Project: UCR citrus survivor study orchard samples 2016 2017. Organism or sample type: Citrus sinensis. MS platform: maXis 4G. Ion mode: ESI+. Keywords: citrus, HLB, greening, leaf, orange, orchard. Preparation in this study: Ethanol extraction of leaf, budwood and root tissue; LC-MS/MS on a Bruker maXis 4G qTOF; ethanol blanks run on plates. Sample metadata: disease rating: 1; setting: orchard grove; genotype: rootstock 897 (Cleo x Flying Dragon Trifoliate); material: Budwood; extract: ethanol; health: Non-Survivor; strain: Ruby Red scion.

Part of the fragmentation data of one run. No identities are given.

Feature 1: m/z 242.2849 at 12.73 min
s (>30%) | 242.2829
m (10-30%) | 85.1032 / 200.1254
w (<10%) | 126.9692 / 157.0810 / 162.0896 / 179.9824 / 187.1077 / 210.8772 / 215.1349 / 238.8791

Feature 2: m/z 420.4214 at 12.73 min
s (>30%) | 420.4196
m (10-30%) | 82.9473 / 107.9711 / 166.9780 / 266.2924 / 308.8832 / 334.3584 / 384.7612
w (<10%) | 100.0749 / 125.0607 / 201.1621 / 208.9113 / 226.9635 / 284.8153 / 316.9877 / 335.3419 / 336.2726 / 355.8056

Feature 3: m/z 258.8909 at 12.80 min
s (>30%) | 85.1004 / 110.9531 / 152.1175 / 199.0983 / 203.1899 / 223.1303 / 230.1297 / 230.9015 / 239.1494 / 242.1638 / 247.1667 / 251.9153 / 252.9971 / 257.1444 / 257.1747

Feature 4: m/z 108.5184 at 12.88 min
s (>30%) | 89.0117 / 97.0146 / 106.0165

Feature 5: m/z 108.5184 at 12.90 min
s (>30%) | 100.5111 / 108.5200
m (10-30%) | 79.2669

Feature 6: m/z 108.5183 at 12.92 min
s (>30%) | 98.0129 / 106.0177

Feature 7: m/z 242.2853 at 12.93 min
s (>30%) | 242.2878
m (10-30%) | 155.9703
w (<10%) | 85.1032 / 111.0841 / 114.9592 / 116.9691 / 128.0619 / 175.9557 / 183.1774 / 184.8880 / 185.0603 / 197.0632 / 197.9976 / 201.9804 / 206.9967 / 216.1438 / 226.1705 / 238.8844

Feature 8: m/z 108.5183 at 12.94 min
s (>30%) | 97.0129

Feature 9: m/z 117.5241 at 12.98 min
s (>30%) | 75.9492 / 103.9613 / 110.9540

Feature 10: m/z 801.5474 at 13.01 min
s (>30%) | 801.5458
w (<10%) | 137.1132 / 261.2242 / 322.2331 / 335.2537 / 335.2694 / 337.2708 / 338.2813 / 339.2823 / 519.2931 / 521.3087 / 522.3005 / 600.5070 / 618.5172 / 619.5144 / 635.3718 / 798.6143 / 799.5746

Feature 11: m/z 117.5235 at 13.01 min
s (>30%) | 102.9415 / 107.0187

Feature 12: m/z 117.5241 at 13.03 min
s (>30%) | 76.9328 / 94.9466

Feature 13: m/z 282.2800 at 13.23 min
s (>30%) | 83.0851 / 100.0772 / 109.1035 / 111.1163 / 128.1063 / 138.0520 / 240.2723 / 243.1281 / 261.8994 / 265.2568 / 279.8992
m (10-30%) | 86.0545 / 184.1318 / 200.9960 / 225.8946 / 246.8919 / 261.8230 / 266.2576

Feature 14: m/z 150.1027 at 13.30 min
s (>30%) | 150.1052
m (10-30%) | 82.9464 / 134.0757
w (<10%) | 80.9487 / 81.0691 / 110.0602 / 121.0731 / 124.0901

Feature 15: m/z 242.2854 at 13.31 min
s (>30%) | 242.2873
m (10-30%) | 125.1021 / 197.9971 / 203.1195 / 228.8962
w (<10%) | 133.9782 / 154.0986 / 160.9532 / 161.0745 / 169.0869 / 172.0838 / 173.0852 / 178.9579 / 180.9446 / 197.0807 / 201.1266 / 204.0925 / 210.8812

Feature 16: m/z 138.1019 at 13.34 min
s (>30%) | 116.9740 / 138.1024
m (10-30%) | 117.9801 / 123.0855 / 136.1006
w (<10%) | 109.0695

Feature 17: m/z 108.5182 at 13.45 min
s (>30%) | 97.0110

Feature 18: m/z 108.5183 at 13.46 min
s (>30%) | 106.0126

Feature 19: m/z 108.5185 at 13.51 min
s (>30%) | 88.0041 / 97.9452

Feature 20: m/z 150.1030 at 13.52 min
s (>30%) | 80.9508 / 150.1054
m (10-30%) | 112.0546 / 122.0760 / 136.1002
w (<10%) | 82.0522 / 82.9440 / 124.0877

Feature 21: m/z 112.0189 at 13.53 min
s (>30%) | 88.0053 / 89.0035 / 97.0101 / 106.0160 / 107.0137 / 109.0198
m (10-30%) | 98.0092 / 100.0117 / 101.0131 / 110.0159
w (<10%) | 84.9474 / 86.0639 / 87.9810 / 90.0049 / 104.1221 / 105.0174 / 112.0176

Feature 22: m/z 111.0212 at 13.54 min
s (>30%) | 88.0048 / 97.0105 / 106.0158
m (10-30%) | 98.0098 / 107.0121 / 109.0197
w (<10%) | 99.8989 / 100.0159 / 109.1453

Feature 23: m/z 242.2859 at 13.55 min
s (>30%) | 242.2835
m (10-30%) | 90.9773
w (<10%) | 108.0894 / 125.9763 / 135.9924 / 136.0851 / 155.0022 / 158.9602 / 159.0916 / 161.1078 / 162.0940 / 196.9759 / 197.1120 / 201.0994 / 201.1250 / 202.9948 / 225.1114 / 228.8933

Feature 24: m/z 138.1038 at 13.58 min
s (>30%) | 138.1022
m (10-30%) | 83.0626
w (<10%) | 110.0781 / 119.9560 / 121.0720 / 122.0835 / 124.1242 / 126.9683

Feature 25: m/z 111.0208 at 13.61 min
s (>30%) | 88.0054 / 97.0109
m (10-30%) | 98.0091 / 100.0149 / 106.0148 / 109.0180
w (<10%) | 88.9998 / 90.9897 / 92.0499 / 96.0090 / 98.9981

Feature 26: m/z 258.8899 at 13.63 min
s (>30%) | 90.9765
m (10-30%) | 216.1482 / 244.1145 / 257.1466
w (<10%) | 108.9881 / 177.1382 / 180.0821 / 184.0527 / 186.9929 / 190.1006 / 190.8990 / 194.0742 / 200.1197 / 202.0938 / 228.0470 / 232.1344 / 235.8952 / 239.8789

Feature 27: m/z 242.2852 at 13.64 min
s (>30%) | 242.2828
m (10-30%) | 90.9793
w (<10%) | 107.9650 / 117.0714 / 124.0511 / 131.8616 / 139.1006 / 154.0890 / 156.0729 / 158.9051 / 179.9787 / 181.9485 / 186.1072 / 197.9903 / 199.1316 / 211.0766 / 218.7888 / 228.8930

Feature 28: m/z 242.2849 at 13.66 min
s (>30%) | 242.2838
m (10-30%) | 107.9703
w (<10%) | 115.0753 / 126.9652 / 127.9798 / 135.9836 / 151.0489 / 159.0185 / 174.0283 / 174.9482 / 175.9542 / 179.9790 / 184.8905 / 185.1674 / 195.1216 / 201.1063 / 230.8750 / 238.0118

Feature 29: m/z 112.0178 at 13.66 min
s (>30%) | 88.0050 / 97.0102 / 98.0087 / 106.0151 / 107.0150 / 109.0179
m (10-30%) | 88.0424 / 89.0004 / 91.0085 / 100.0190 / 101.0125
w (<10%) | 91.9852 / 92.0576

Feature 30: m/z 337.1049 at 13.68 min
s (>30%) | 337.1048
w (<10%) | 90.9772 / 128.9557 / 167.9267 / 226.9604 / 228.8539 / 239.1021 / 268.1476 / 268.9635 / 270.9688 / 275.1078 / 281.1375 / 296.3274 / 302.1903 / 312.1620 / 335.1885 / 335.2302 / 335.3021

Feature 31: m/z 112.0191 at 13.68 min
s (>30%) | 88.0058 / 97.0112 / 98.0077 / 106.0153 / 107.0126
m (10-30%) | 100.0134 / 109.0190 / 110.0171
w (<10%) | 86.0597 / 88.9893 / 98.0877 / 99.0067 / 101.9500 / 107.0879

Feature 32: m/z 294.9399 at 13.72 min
s (>30%) | 90.9773 / 97.1028 / 158.9645 / 226.9525
m (10-30%) | 85.0747 / 95.0870 / 136.1155 / 149.0679 / 151.1505 / 167.1748 / 187.1435 / 238.2496 / 251.1720 / 254.1769 / 254.2866 / 256.1603 / 270.8915 / 270.9892

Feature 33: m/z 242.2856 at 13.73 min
s (>30%) | 242.2871
m (10-30%) | 107.9679
w (<10%) | 95.8673 / 133.9763 / 146.0703 / 153.0500 / 155.0633 / 184.8939 / 199.2184 / 201.1367 / 211.0806 / 215.8929 / 238.9121 / 240.1504

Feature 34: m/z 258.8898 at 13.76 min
s (>30%) | 90.9764
m (10-30%) | 95.0198 / 108.9838 / 190.8992 / 194.1066 / 257.1065
w (<10%) | 85.1006 / 107.9688 / 136.0960 / 190.9494 / 199.0973 / 213.0166 / 240.1611 / 257.1354

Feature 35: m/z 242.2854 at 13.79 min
s (>30%) | 242.2871
m (10-30%) | 107.9635 / 133.0633 / 175.0367 / 217.0155
w (<10%) | 115.9573 / 133.9833 / 175.9506 / 179.9916 / 184.8882 / 185.0600 / 185.0935 / 196.9120 / 196.9720 / 197.0884 / 198.0807 / 203.8986 / 213.0536

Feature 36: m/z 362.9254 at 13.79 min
s (>30%) | 90.9778 / 158.9643 / 226.9519
m (10-30%) | 226.9267 / 252.8815 / 361.1470 / 361.2036
w (<10%) | 107.9686 / 159.9781 / 183.1992 / 192.9473 / 211.2078 / 220.9704 / 222.1313 / 242.1614 / 249.0578 / 318.1717 / 319.1812

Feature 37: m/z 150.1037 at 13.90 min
s (>30%) | 150.1009
m (10-30%) | 126.0567
w (<10%) | 111.0693 / 120.9886 / 132.0848 / 133.0652 / 142.9347

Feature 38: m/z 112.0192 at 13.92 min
s (>30%) | 88.0053 / 89.0029 / 97.0106 / 98.0087 / 106.0160
m (10-30%) | 80.9989 / 83.0608 / 96.9172 / 99.0099 / 99.9704 / 100.0211 / 104.9517 / 107.0143 / 108.1434 / 109.0077 / 109.0220 / 110.0164 / 112.0207

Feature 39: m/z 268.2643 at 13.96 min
s (>30%) | 268.2623
m (10-30%) | 226.2579
w (<10%) | 80.9495 / 107.9675 / 111.1183 / 115.9628 / 132.0817 / 150.1017 / 193.1564 / 196.1747 / 226.0695 / 228.8345 / 229.0612 / 242.1061 / 258.0723

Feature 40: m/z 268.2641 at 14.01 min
s (>30%) | 84.0914 / 114.1377 / 131.8698 / 132.9883 / 187.0908 / 206.1823 / 209.0710 / 210.0991 / 223.0361 / 227.2411 / 231.1479 / 254.1443

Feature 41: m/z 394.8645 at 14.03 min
s (>30%) | 90.9759 / 226.9518
m (10-30%) | 158.9702 / 177.0155 / 184.8883 / 282.2950 / 393.1990 / 393.2977
w (<10%) | 122.9834 / 231.0579 / 244.9572 / 321.3181 / 325.1259 / 333.1623 / 335.0848 / 339.1284 / 360.2113 / 379.3261

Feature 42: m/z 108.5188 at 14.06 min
s (>30%) | 98.9375 / 99.5140 / 108.5165

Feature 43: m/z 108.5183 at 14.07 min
s (>30%) | 83.0609 / 93.0454

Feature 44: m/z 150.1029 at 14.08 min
s (>30%) | 150.1009
m (10-30%) | 80.9494
w (<10%) | 93.0542 / 107.0699 / 110.0960 / 123.0541 / 124.9671 / 126.0599 / 135.0593

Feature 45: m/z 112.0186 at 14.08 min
s (>30%) | 88.0036 / 97.0098 / 98.0057 / 106.0167 / 107.0146 / 109.0211
m (10-30%) | 79.9964 / 89.0024 / 99.0062 / 99.9970 / 100.0096 / 101.0138 / 110.0141

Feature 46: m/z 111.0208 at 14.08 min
s (>30%) | 88.0068 / 97.0104 / 106.0190 / 109.0191
m (10-30%) | 78.9998 / 92.9484 / 93.0919 / 98.0106 / 98.9669 / 99.0081 / 100.0167 / 101.0114 / 111.0196
w (<10%) | 74.9372 / 101.9500 / 107.0155

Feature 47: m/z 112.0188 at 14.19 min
s (>30%) | 88.0039 / 88.9995 / 97.0103 / 98.0001 / 98.0076 / 106.0141 / 107.0120 / 109.0191
m (10-30%) | 98.9586 / 100.0118 / 100.0894 / 105.9917

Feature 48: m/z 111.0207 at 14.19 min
s (>30%) | 79.0005 / 88.0049 / 97.0105 / 106.0167
m (10-30%) | 85.0420 / 88.9931 / 98.0105 / 100.9960 / 107.0145 / 109.0172 / 111.0199
w (<10%) | 105.9843 / 106.1344

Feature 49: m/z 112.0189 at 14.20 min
s (>30%) | 97.0099 / 98.0113 / 100.0157 / 106.0141
m (10-30%) | 83.0634 / 83.9975 / 86.0632 / 87.9929 / 88.0061 / 89.0015 / 91.0096 / 99.0099 / 101.0117 / 107.0146 / 109.0181
w (<10%) | 110.0100

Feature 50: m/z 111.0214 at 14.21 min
s (>30%) | 97.0101 / 106.0166 / 109.0199
m (10-30%) | 88.0062 / 107.0143 / 108.0128
w (<10%) | 98.0099 / 98.8584

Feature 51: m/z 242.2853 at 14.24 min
s (>30%) | 242.2836
w (<10%) | 97.1040 / 107.9641 / 135.0942 / 135.9896 / 143.9623 / 145.9861 / 160.0909 / 175.0333 / 184.9814 / 202.1092 / 203.0854 / 203.1475 / 211.1080 / 217.1495 / 224.1162 / 229.9895

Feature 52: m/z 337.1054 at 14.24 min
s (>30%) | 337.1064
w (<10%) | 90.9807 / 98.9175 / 140.9616 / 150.9500 / 173.1089 / 177.9541 / 200.9391 / 249.1280 / 269.9448 / 272.9480 / 296.3226 / 334.6997 / 335.1760 / 335.2112

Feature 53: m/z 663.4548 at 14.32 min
s (>30%) | 439.2040 / 495.2665 / 551.3277 / 663.4503
m (10-30%) | 226.9495 / 327.0784 / 383.1402 / 440.2062 / 496.2729 / 552.3361 / 607.3895 / 608.3948
w (<10%) | 158.9661 / 200.8930 / 243.9396 / 307.1078 / 362.9269 / 384.1409

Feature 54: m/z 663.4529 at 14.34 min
s (>30%) | 327.0777 / 383.1445 / 439.2022 / 495.2684 / 551.3320 / 663.4523
m (10-30%) | 158.9690 / 226.9492 / 440.2428 / 496.2677 / 552.3312 / 607.3942 / 608.3935
w (<10%) | 90.9778 / 178.1659 / 441.2122 / 497.2732 / 609.3844

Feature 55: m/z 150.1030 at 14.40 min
s (>30%) | 80.9479 / 150.1053
w (<10%) | 82.9452 / 83.0630 / 91.0566 / 96.0790 / 104.9972 / 111.0544 / 122.0604

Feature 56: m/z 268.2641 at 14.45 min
s (>30%) | 268.2629
m (10-30%) | 111.1146 / 206.2455 / 226.2506 / 236.1055
w (<10%) | 98.9902 / 139.1059 / 139.1468 / 146.0967 / 156.9864 / 157.1387 / 184.1302 / 188.0687 / 209.2288 / 210.2287 / 215.1015 / 227.1049 / 233.0835

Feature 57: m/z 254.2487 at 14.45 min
s (>30%) | 254.2461
m (10-30%) | 89.0608 / 172.0920 / 184.8911 / 212.2339
w (<10%) | 80.9502 / 85.0662 / 111.1173 / 125.1342 / 145.0956 / 186.9983 / 187.0556 / 188.1321 / 194.1904 / 196.0777 / 221.0997 / 239.0622

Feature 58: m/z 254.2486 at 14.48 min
s (>30%) | 212.2374 / 254.2468
m (10-30%) | 82.0283 / 195.1376 / 208.0869
w (<10%) | 94.8606 / 97.1040 / 111.1187 / 131.0389 / 148.0840 / 148.9301 / 184.8920 / 187.0129 / 187.0647 / 229.1040

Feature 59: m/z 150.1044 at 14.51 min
s (>30%) | 150.1021
m (10-30%) | 110.0818 / 133.0759 / 134.0766 / 136.1037
w (<10%) | 80.9497 / 82.9433 / 83.0602 / 91.0550 / 109.0361

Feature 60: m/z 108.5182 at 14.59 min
s (>30%) | 87.0060

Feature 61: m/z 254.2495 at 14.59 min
s (>30%) | 212.2411 / 254.2471
w (<10%) | 90.9760 / 101.0646 / 125.1377 / 137.0751 / 170.0556 / 184.8905 / 185.1041 / 185.8879 / 194.1273 / 195.2209 / 206.1289 / 210.2182 / 215.1271 / 215.1560 / 236.1131 / 252.2278

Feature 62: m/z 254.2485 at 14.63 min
s (>30%) | 254.2470
m (10-30%) | 83.0885 / 212.2384 / 213.2453
w (<10%) | 98.1099 / 106.9490 / 111.1146 / 115.9635 / 121.0378 / 123.1114 / 125.0918 / 132.0784 / 184.8833 / 187.0053 / 195.2103 / 197.1072 / 213.9447 / 225.1494

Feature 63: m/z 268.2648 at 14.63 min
s (>30%) | 226.2517 / 268.2621
m (10-30%) | 85.0997 / 90.9800 / 111.1123 / 139.1486 / 170.1677 / 227.2585 / 252.2044
w (<10%) | 97.1029 / 156.1463 / 207.2123 / 245.9802

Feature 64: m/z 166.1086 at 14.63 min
s (>30%) | 148.0900 / 166.1056
m (10-30%) | 124.0878 / 125.0849 / 126.0985 / 149.0686
w (<10%) | 107.0559 / 115.9626 / 121.9620 / 123.0943 / 125.0696 / 136.1021 / 137.9478

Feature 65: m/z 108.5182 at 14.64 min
s (>30%) | 98.0001 / 98.0137 / 106.0161
m (10-30%) | 88.0035

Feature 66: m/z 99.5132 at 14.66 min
s (>30%) | 88.0059 / 97.0105
m (10-30%) | 98.0069
w (<10%) | 79.0009 / 84.0003 / 87.0059 / 89.0027 / 91.0108 / 96.0079 / 96.9640

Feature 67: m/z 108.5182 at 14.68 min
s (>30%) | 87.0048 / 96.0108 / 98.0139
m (10-30%) | 97.0109 / 106.0142 / 107.0150
w (<10%) | 77.9990 / 82.9957 / 86.0065 / 88.0044 / 89.0377 / 94.0123 / 97.9915 / 101.0126 / 105.0159

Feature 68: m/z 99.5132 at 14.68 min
s (>30%) | 88.0054 / 97.0106
m (10-30%) | 87.0056 / 96.0107 / 98.0074
w (<10%) | 79.0000 / 89.0024

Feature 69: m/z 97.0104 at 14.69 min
s (>30%) | 77.0043 / 87.0043
m (10-30%) | 90.9517

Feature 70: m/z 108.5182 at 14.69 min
s (>30%) | 87.0048 / 96.0095
m (10-30%) | 77.9989 / 86.0081 / 98.0137
w (<10%) | 85.0099 / 88.0049 / 94.0031 / 95.0143 / 96.1015 / 96.9917 / 97.0119 / 97.0318 / 99.0135 / 99.9489 / 100.0106 / 105.0190 / 106.0193

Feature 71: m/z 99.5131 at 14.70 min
s (>30%) | 88.0045 / 97.0103
m (10-30%) | 78.9997 / 87.0048 / 96.0091 / 98.0061
w (<10%) | 74.9369 / 88.0257 / 89.0037 / 90.9483 / 92.9482 / 95.0221 / 97.9787

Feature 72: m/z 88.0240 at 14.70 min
s (>30%) | 78.0023 / 86.0076

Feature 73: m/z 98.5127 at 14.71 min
s (>30%) | 87.0050 / 96.0102 / 97.0106
w (<10%) | 78.0006 / 86.0076 / 86.8804 / 88.0050 / 89.9078 / 90.9467 / 92.9482 / 92.9933 / 95.0118

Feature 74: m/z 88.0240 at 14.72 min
s (>30%) | 78.0004 / 86.0081
m (10-30%) | 77.0010 / 84.0037
